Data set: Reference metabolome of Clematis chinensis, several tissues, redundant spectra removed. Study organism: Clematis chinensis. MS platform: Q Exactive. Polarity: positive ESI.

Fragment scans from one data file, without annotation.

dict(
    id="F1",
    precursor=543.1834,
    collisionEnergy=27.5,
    msms={85.0287: 90, 86.0969: 50, 133.0495: 50, 137.0589: 70, 166.1969: 50, 185.0408: 180, 199.0375: 70, 309.0941: 70, 335.0934: 100, 543.1784: 9999}
)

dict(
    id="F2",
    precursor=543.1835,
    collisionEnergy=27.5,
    msms={363.2506: 60, 381.2608: 350, 543.1828: 9999}
)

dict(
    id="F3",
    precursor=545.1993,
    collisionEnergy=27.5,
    msms={70.0658: 90, 86.0970: 60, 117.0335: 60, 137.0597: 100, 145.0285: 100, 177.0549: 130, 178.0586: 60, 252.0955: 80, 383.1460: 70, 545.1976: 9999}
)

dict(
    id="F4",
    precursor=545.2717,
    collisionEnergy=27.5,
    msms={69.4654: 140, 351.7256: 50, 365.2290: 1240, 545.2712: 9999}
)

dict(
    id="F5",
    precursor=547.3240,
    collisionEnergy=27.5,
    msms={67.0549: 120, 70.0585: 160, 70.0619: 150, 81.0707: 110, 105.0707: 120, 225.7388: 100, 267.9284: 120, 459.2225: 160, 547.3267: 9999}
)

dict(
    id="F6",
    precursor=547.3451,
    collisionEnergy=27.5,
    msms={69.9560: 50, 71.0496: 50, 85.0288: 50, 105.0704: 50, 145.0856: 130, 163.0389: 110, 367.2815: 60, 529.3329: 50, 547.3444: 9999}
)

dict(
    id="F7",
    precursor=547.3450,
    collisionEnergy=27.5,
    msms={105.0702: 50, 109.1014: 50, 367.2815: 50, 385.2921: 70, 387.1986: 140, 529.3316: 60, 547.3444: 9999}
)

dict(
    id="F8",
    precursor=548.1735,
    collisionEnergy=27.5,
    msms={93.0702: 50, 95.0861: 50, 149.0961: 50, 167.0705: 50, 205.0495: 70, 213.0736: 130, 237.1842: 90, 357.1169: 80, 488.1534: 90, 548.1731: 9999}
)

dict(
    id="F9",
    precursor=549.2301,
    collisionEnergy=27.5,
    msms={69.0342: 70, 121.1013: 60, 137.0599: 60, 224.2008: 60, 385.1173: 60, 526.7375: 60, 549.2300: 9999}
)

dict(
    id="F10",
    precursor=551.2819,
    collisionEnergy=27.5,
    msms={203.0518: 60, 259.0791: 110, 389.2270: 200, 551.2817: 9999}
)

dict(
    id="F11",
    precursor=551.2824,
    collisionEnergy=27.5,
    msms={69.0878: 200, 389.2288: 190, 551.2818: 9999}
)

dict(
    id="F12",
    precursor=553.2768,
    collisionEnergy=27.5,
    msms={83.0863: 430, 107.0854: 440, 133.9718: 480, 216.9868: 820, 260.0956: 520, 323.3793: 440, 493.2257: 580, 521.6382: 520, 553.2749: 9999}
)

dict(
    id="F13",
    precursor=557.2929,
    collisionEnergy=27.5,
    msms={395.2398: 9999, 396.2448: 350, 557.2926: 9091}
)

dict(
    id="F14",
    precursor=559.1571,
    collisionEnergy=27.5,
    msms={397.1039: 9999, 398.1070: 340, 559.1561: 9101}
)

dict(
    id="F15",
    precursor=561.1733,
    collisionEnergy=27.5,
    msms={84.0450: 480, 86.0970: 190, 97.9274: 150, 130.0500: 160, 187.1185: 160, 372.0881: 210, 387.1106: 260, 390.0967: 300, 531.1541: 460, 561.1713: 9999}
)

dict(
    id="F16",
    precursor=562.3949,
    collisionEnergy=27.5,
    msms={55.0550: 5024, 67.0550: 5761, 81.0704: 9999, 95.0857: 5219, 107.0857: 4336, 219.1243: 4089, 259.0972: 6699, 263.2368: 7240, 299.0697: 4877, 337.2708: 7387}
)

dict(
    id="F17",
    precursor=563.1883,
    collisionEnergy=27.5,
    msms={69.0338: 60, 73.8960: 60, 95.0498: 60, 107.0496: 60, 151.0757: 60, 177.0541: 60, 286.0468: 80, 301.0707: 140, 345.8945: 60, 563.1882: 9999}
)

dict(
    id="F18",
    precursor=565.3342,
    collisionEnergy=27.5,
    msms={67.0550: 100, 81.0705: 110, 91.0546: 100, 95.0859: 130, 105.0704: 90, 107.0856: 90, 185.0428: 120, 282.2783: 120, 310.3109: 160, 565.3336: 9999}
)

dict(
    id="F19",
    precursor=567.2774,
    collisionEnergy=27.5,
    msms={55.0549: 70, 203.0537: 130, 259.0792: 150, 331.0987: 90, 387.1556: 80, 405.2269: 90, 567.2769: 9999}
)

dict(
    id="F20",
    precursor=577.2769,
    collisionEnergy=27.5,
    msms={55.0550: 490, 67.0548: 1120, 79.0547: 1030, 81.0703: 1250, 93.0700: 770, 95.0855: 920, 105.0701: 620, 119.0852: 540, 133.1012: 860, 577.2781: 9999}
)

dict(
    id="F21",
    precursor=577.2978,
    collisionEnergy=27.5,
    msms={67.0549: 70, 76.9199: 50, 81.0706: 60, 95.0860: 50, 144.9668: 50, 387.7575: 50, 457.2398: 70, 479.2141: 90, 557.0826: 50, 577.2971: 9999}
)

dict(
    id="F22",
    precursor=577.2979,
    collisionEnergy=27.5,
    msms={67.0549: 80, 69.0708: 70, 105.0703: 70, 176.9673: 60, 202.8862: 60, 365.9819: 70, 475.1979: 70, 517.2761: 80, 577.2973: 9999}
)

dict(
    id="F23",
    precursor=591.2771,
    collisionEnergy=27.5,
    msms={299.0733: 4929, 463.2727: 230, 591.2766: 9999}
)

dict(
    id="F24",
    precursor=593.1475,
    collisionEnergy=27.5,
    msms={178.9840: 50, 259.0778: 50, 344.2471: 50, 578.3722: 50, 593.1467: 9999}
)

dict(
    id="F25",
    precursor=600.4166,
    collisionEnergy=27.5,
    msms={83.0496: 6118, 89.0602: 9999, 93.0700: 6479, 105.0704: 5781, 107.0858: 7387, 119.0856: 5707, 133.0856: 7157, 145.1006: 5561, 157.1012: 5517, 221.1541: 6171}
)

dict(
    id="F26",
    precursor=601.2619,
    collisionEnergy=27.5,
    msms={85.0289: 220, 137.0601: 160, 167.0699: 170, 237.0289: 180, 271.0594: 160, 279.0393: 260, 321.0479: 170, 379.0624: 200, 381.0790: 180, 601.2629: 9999}
)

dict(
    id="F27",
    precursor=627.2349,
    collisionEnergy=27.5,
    msms={61.9730: 780, 65.0689: 720, 91.0545: 790, 93.0701: 660, 94.0293: 690, 101.8963: 610, 122.0051: 730, 127.9033: 620, 551.4579: 840, 627.2379: 9999}
)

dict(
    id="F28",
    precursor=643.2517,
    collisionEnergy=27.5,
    msms={69.6809: 140, 643.2518: 9999}
)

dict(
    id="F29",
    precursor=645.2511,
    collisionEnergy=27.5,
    msms={79.0548: 70, 137.0595: 190, 164.0713: 90, 181.0497: 90, 191.0712: 120, 209.0803: 80, 285.0956: 110, 383.1474: 170, 587.2107: 80, 645.2506: 9999}
)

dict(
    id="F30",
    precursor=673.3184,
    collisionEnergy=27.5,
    msms={55.0551: 90, 67.0550: 160, 79.0549: 90, 81.0705: 170, 88.0562: 60, 93.0704: 110, 95.0860: 130, 220.2296: 60, 281.0640: 100, 673.3185: 9999}
)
